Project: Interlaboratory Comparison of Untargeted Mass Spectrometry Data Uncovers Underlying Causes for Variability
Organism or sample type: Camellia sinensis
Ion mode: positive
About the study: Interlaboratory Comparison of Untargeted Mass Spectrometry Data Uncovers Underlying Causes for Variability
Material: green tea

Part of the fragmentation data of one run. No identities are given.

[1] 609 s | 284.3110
    88.076 1000
    102.092 620
    240.229 497
    116.107 405

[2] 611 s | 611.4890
    335.259 1000
    259.206 745
    593.456 706
    333.242 671
    241.195 347
    519.418 328
    594.460 321
    336.261 248
    161.133 178
    261.221 177
    334.248 170
    260.209 166
    147.116 164
    537.427 160
    531.390 157
    173.133 149
    257.190 146
    159.116 146

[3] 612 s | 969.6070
    883.502 1000
    923.529 712
    843.484 598
    951.562 581
    842.496 516
    884.508 475
    952.565 363
    924.535 352
    882.522 278
    844.480 206
    885.505 148
    953.571 142
    841.490 122
    925.538 121
    881.525 80
    845.481 65
    659.358 53
    363.091 52

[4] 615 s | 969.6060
    923.531 1000
    843.470 728
    924.536 502
    951.564 393
    844.473 322
    952.568 270
    883.508 251
    925.541 165
    882.525 131
    845.477 120
    884.506 100
    953.571 71
    881.522 61
    926.538 43
    911.533 42

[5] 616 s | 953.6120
    953.580 1000
    953.675 42
    953.490 11
    952.563 9

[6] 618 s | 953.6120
    953.579 1000
    953.674 48
    952.562 16
    953.488 10

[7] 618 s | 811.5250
    184.074 1000
    794.529 160
    778.536 143
    779.541 74
    795.533 71
    185.076 57
    355.070 52

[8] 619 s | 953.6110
    953.580 1000
    953.675 50
    952.566 30
    953.478 10

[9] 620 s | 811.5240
    184.074 1000
    778.537 134
    794.532 132
    795.537 64
    185.077 61
    355.069 56
    779.538 55

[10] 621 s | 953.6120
    953.580 1000
    953.671 64
    952.566 47
    953.480 10

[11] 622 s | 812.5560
    184.074 1000
    778.534 130
    794.531 116
    355.070 96
    779.539 70
    185.076 60
    795.531 59
    281.050 42

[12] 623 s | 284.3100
    240.232 1000

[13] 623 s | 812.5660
    184.074 1000
    794.532 130
    778.537 125
    355.071 113
    795.536 72
    185.077 65
    779.540 65
    281.052 45

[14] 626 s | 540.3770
    371.166 1000
    524.429 861
    496.827 681
    391.337 647

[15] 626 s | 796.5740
    184.074 1000
    778.537 923
    779.542 501
    780.545 129
    185.078 54

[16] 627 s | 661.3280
    575.266 1000
    576.269 397
    515.245 313
    516.247 122
    577.273 79
    547.272 68
    601.282 60

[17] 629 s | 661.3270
    575.266 1000
    576.269 392
    515.244 282
    516.247 124
    577.271 85
    547.271 63
    601.278 63
    473.234 44

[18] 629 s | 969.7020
    883.625 1000
    883.497 950
    953.572 666

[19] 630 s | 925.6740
    881.615 1000

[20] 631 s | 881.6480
    607.255 1000

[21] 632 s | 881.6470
    607.256 1000

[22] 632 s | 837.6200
    837.591 1000
    837.680 27
    837.502 9

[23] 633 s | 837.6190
    837.591 1000
    837.680 25
    837.502 8

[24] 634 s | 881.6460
    607.255 1000
    795.576 408
    796.567 267

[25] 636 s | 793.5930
    778.537 1000
    184.074 860
    779.539 272

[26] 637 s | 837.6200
    751.541 1000

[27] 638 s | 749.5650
    749.539 1000
    749.621 31
    749.462 13

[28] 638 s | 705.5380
    705.512 1000
    705.592 34
    705.189 18
    705.434 10

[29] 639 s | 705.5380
    705.512 1000
    705.591 31
    705.189 25
    705.435 11

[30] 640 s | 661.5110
    607.392 1000
